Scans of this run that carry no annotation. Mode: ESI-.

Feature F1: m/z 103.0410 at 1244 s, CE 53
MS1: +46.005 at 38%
abundant (30-100%): m/z 79.2417 91.4017

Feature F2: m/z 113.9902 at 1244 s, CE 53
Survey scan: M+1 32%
abundant (30-100%): m/z 50.0899 52.5167 59.4879 68.9959 69.9991 70.8586 77.5717 85.7763

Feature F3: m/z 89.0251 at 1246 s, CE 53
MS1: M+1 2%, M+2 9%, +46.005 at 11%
abundant (30-100%): m/z 89.0252
low abundance (0-10%): m/z 71.0141 78.9145 85.8677 87.0095

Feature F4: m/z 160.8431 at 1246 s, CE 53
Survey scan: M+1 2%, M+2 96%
abundant (30-100%): m/z 160.8433
low abundance (0-10%): m/z 52.1075 56.6673 91.9897 92.5416 117.6536

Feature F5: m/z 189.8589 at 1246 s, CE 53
abundant (30-100%): m/z 61.9883 143.8665 161.8772
low abundance (0-10%): m/z 189.8595

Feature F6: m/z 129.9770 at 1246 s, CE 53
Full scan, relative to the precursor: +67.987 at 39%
abundant (30-100%): m/z 61.9884

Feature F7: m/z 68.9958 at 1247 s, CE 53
abundant (30-100%): m/z 65.9493

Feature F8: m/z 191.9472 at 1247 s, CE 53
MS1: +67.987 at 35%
abundant (30-100%): m/z 61.9883
less abundant (10-30%): m/z 145.8633
low abundance (0-10%): m/z 91.9883 91.9932 163.8736

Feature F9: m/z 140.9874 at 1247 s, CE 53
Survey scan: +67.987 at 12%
abundant (30-100%): m/z 50.1579 50.1925 52.2688 65.4041 75.8947 82.3616 94.6719 128.7957

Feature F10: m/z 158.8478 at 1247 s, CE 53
abundant (30-100%): m/z 58.6944 63.5761 72.3487 75.4949 91.9902 101.5809 158.8486

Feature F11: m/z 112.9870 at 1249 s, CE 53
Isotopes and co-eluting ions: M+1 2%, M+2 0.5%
abundant (30-100%): m/z 68.9958

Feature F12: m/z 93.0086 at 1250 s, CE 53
abundant (30-100%): m/z 56.2036 59.2565 65.0145 93.0108

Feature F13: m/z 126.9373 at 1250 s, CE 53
abundant (30-100%): m/z 82.9466
low abundance (0-10%): m/z 57.1642 62.9021 73.1195 80.4382

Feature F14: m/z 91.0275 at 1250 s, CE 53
abundant (30-100%): m/z 55.6297 67.2328 67.6004 78.2462 89.1190

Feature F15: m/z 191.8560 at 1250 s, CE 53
abundant (30-100%): m/z 61.9883
less abundant (10-30%): m/z 145.8637
low abundance (0-10%): m/z 163.8740

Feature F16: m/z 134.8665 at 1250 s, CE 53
abundant (30-100%): m/z 65.0145 89.0252 92.0263 134.8669
less abundant (10-30%): m/z 66.0098
low abundance (0-10%): m/z 64.0062 122.9720

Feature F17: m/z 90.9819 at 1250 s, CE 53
abundant (30-100%): m/z 59.6636 63.5867 78.4351 79.0190 86.1875

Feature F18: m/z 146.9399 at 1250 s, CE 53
abundant (30-100%): m/z 61.9884

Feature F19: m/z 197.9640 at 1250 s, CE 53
abundant (30-100%): m/z 61.9883
less abundant (10-30%): m/z 68.9959 91.9916
low abundance (0-10%): m/z 55.8739 57.3326 143.5279

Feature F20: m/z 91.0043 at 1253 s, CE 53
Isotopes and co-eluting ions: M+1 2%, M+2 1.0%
abundant (30-100%): m/z 51.6819 69.8479

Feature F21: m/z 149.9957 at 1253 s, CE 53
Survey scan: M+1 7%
abundant (30-100%): m/z 54.1544 91.9890 115.5988 123.6256 133.4754 137.9288 145.6861 149.9955

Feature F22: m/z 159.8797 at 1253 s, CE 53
abundant (30-100%): m/z 61.9883 141.8690 159.8797
less abundant (10-30%): m/z 67.0881 90.9786 91.0857

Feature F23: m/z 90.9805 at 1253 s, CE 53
abundant (30-100%): m/z 62.6627 81.0868

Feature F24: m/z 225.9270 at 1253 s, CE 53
abundant (30-100%): m/z 61.9883
low abundance (0-10%): m/z 65.0071 77.8843 186.1899 201.2458 203.9181

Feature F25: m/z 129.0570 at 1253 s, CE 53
abundant (30-100%): m/z 84.9438
less abundant (10-30%): m/z 91.9921
low abundance (0-10%): m/z 55.4247 70.8563 74.3063 89.3766 96.5177 98.1503 113.1308

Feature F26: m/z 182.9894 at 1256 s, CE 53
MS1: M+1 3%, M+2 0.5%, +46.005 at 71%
abundant (30-100%): m/z 68.9958
less abundant (10-30%): m/z 112.9870

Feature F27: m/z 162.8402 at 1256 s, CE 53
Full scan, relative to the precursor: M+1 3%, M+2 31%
abundant (30-100%): m/z 162.8404
less abundant (10-30%): m/z 61.9885
low abundance (0-10%): m/z 87.9519 91.9900

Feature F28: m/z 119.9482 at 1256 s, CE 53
abundant (30-100%): m/z 61.9883
low abundance (0-10%): m/z 50.6092 62.4720 63.4206 69.3744 74.9622 84.3293 91.9920

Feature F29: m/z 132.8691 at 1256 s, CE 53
abundant (30-100%): m/z 68.9958 132.8690
low abundance (0-10%): m/z 54.9797 63.9549 71.0144

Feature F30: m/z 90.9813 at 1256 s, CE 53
abundant (30-100%): m/z 77.1691

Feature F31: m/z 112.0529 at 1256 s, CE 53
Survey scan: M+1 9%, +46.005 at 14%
abundant (30-100%): m/z 112.0531
less abundant (10-30%): m/z 63.9436 65.0546 84.8815 85.9862 91.9889

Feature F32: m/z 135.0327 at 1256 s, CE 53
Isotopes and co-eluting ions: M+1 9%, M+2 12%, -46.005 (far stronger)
abundant (30-100%): m/z 65.0146 89.0252 92.0263 135.0328
less abundant (10-30%): m/z 66.0100
low abundance (0-10%): m/z 111.8961

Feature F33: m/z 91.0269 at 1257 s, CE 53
abundant (30-100%): m/z 50.4353 52.8555 58.1297

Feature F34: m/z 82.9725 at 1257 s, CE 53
abundant (30-100%): m/z 79.7706

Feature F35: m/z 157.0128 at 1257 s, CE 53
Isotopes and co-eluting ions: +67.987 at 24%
abundant (30-100%): m/z 89.0254 91.9887
less abundant (10-30%): m/z 51.9786 73.9752

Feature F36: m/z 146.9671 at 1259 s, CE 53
abundant (30-100%): m/z 61.9883

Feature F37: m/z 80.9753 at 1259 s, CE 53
abundant (30-100%): m/z 53.0592 56.1107 60.0824 71.7498

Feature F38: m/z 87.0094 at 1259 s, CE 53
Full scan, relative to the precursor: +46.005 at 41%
abundant (30-100%): m/z 50.1886 53.5745 60.4379 64.0935 87.0095

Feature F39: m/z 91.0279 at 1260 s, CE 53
abundant (30-100%): m/z 58.2213 58.8084 59.7274 64.1493 70.9128 81.4147 82.6589 83.8363 85.1445

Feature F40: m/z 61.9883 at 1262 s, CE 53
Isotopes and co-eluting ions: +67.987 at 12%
abundant (30-100%): m/z 61.9883

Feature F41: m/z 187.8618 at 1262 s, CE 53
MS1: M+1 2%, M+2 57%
abundant (30-100%): m/z 61.9884 141.8694 159.8800

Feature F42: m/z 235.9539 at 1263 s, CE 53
abundant (30-100%): m/z 61.9883

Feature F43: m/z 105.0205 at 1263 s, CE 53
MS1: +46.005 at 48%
abundant (30-100%): m/z 59.0137
less abundant (10-30%): m/z 56.9537 89.9049 91.9913

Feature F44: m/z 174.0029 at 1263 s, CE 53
abundant (30-100%): m/z 61.9883
low abundance (0-10%): m/z 52.5612 57.1060 58.0791 69.1873 118.8190

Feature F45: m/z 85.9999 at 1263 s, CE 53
abundant (30-100%): m/z 86.0001
less abundant (10-30%): m/z 56.5659 82.0781

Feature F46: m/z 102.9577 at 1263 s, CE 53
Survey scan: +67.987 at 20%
abundant (30-100%): m/z 55.7494 59.0137 59.8664

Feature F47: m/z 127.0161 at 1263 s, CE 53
abundant (30-100%): m/z 82.9465
low abundance (0-10%): m/z 58.0058 91.9915

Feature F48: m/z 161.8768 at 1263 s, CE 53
abundant (30-100%): m/z 61.9883 83.0302 89.9957 102.1228 102.1316 143.8662 161.8771

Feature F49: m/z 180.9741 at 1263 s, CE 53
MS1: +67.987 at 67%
abundant (30-100%): m/z 61.2328 68.0397 92.9210 139.9805

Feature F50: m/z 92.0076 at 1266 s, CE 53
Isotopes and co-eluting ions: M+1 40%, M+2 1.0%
abundant (30-100%): m/z 60.9514 77.9189 84.1020

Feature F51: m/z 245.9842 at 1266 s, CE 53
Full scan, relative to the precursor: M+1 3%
abundant (30-100%): m/z 61.9884

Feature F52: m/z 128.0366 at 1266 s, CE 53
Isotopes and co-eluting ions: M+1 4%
abundant (30-100%): m/z 128.0369
less abundant (10-30%): m/z 75.9155 84.9651 106.9125

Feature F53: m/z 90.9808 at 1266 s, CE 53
abundant (30-100%): m/z 54.0353 61.4743 62.5228 64.6228 65.2998 71.8434

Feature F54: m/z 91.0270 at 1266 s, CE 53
abundant (30-100%): m/z 51.9562 53.0124 54.9669 56.0593 57.0208 58.9862 61.0447 66.0091 69.8785 70.9140 75.0281 76.8866 79.0109 79.9183 81.9457 82.9936

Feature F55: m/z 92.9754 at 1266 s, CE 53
abundant (30-100%): m/z 52.0679 64.0064 65.0145 72.0065

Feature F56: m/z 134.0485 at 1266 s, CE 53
abundant (30-100%): m/z 134.0487
less abundant (10-30%): m/z 96.1231 107.0373 112.1059

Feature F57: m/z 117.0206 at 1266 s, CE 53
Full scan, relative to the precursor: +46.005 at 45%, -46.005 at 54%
abundant (30-100%): m/z 73.0297 99.9269 117.0206
less abundant (10-30%): m/z 91.9912

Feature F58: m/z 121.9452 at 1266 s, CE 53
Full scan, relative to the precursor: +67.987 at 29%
abundant (30-100%): m/z 61.9882 94.0307
less abundant (10-30%): m/z 52.7137 69.5469 73.3822 91.9908

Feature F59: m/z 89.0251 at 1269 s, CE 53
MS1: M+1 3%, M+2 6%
abundant (30-100%): m/z 89.0252
low abundance (0-10%): m/z 59.5899 60.6995 67.1168 71.0142 87.0094

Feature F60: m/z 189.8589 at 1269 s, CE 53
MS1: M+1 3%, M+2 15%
abundant (30-100%): m/z 61.9883 143.8665 161.8771
low abundance (0-10%): m/z 189.8592

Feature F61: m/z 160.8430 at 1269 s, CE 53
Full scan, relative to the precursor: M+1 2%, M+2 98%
abundant (30-100%): m/z 160.8435
low abundance (0-10%): m/z 64.0249 70.4759 72.1898 72.8120 80.3623 88.2157 91.1909 138.5733 145.8349

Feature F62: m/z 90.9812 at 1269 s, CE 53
abundant (30-100%): m/z 55.8955 56.6666 57.2214 71.2443 72.0101 76.6097 89.0961

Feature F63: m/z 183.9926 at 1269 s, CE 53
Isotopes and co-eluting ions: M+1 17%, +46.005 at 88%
abundant (30-100%): m/z 68.9958 69.9991
less abundant (10-30%): m/z 57.9756 112.9874 113.9906
low abundance (0-10%): m/z 61.9885 91.0711 133.8524

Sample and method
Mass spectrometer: Thermo Q Exactive Orbitrap
Sample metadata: run type: pooled QC; chromatography: HILIC; Merck SeQuant ZIC-HILIC (150 x 2.1 mm, 5 µm); sample source: Quality Control; treatment group: Quality Control
Dataset: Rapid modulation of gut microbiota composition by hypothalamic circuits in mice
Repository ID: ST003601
